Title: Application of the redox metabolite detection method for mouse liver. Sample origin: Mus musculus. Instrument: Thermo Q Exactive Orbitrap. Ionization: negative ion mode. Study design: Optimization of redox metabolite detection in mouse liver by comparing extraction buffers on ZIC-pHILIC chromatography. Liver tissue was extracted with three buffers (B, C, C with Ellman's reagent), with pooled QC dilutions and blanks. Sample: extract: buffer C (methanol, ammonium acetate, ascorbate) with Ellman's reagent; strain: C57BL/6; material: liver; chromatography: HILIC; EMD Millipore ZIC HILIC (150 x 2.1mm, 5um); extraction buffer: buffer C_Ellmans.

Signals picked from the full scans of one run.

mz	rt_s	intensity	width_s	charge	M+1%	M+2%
163.040	450	3.9e4	30	-	-	-
199.098	450	3.6e4	110	-	-	-
275.980	450	3.6e4	6	-	-	-
187.109	452	5.2e4	15	-	-	-
284.072	453	1.1e5	15	1	20	-
261.062	453	7.1e4	16	-	-	-
415.009	453	5.4e4	25	-	-	-
216.099	453	1.3e5	20	-	-	-
88.004	455	1.6e5	47	-	-	-
169.850	455	9.6e4	11	-	-	-
167.852	455	6.9e4	11	-	-	-
130.015	456	2.2e5	20	-	-	-
416.143	456	1.3e5	24	-	-	-
156.943	456	7.4e4	36	-	-	-
78.919	456	7.0e4	21	-	-	-
135.045	456	6.2e4	206	-	-	-
339.835	456	5.7e4	11	-	-	-
175.025	456	3.4e4	21	-	-	-
341.833	457	7.7e4	9	-	-	-
270.946	458	3.7e5	11	1	8	100
80.917	458	7.4e4	23	-	-	-
151.997	458	4.3e4	8	-	-	-
175.072	458	3.4e4	21	-	-	-
295.885	461	1.0e5	12	-	-	-
297.883	461	8.6e4	8	-	-	-
187.042	462	7.5e4	6	-	-	-
137.967	462	5.2e4	152	-	-	-
116.035	462	4.0e4	50	-	-	-
141.067	462	3.9e4	18	-	-	-
178.992	464	4.4e5	6	-	-	-
110.991	464	4.0e5	6	-	-	-
275.013	464	3.8e5	3	1	11	-
362.994	464	3.7e5	3	1	17	-
276.988	464	3.1e5	3	-	-	-
107.036	464	3.0e5	6	-	-	-
321.985	464	2.9e5	3	1	11	-
416.947	464	2.8e5	3	1	22	11
122.991	464	2.5e5	6	-	-	-
107.025	464	2.5e5	6	-	-	-
131.037	464	2.3e5	14	-	-	-
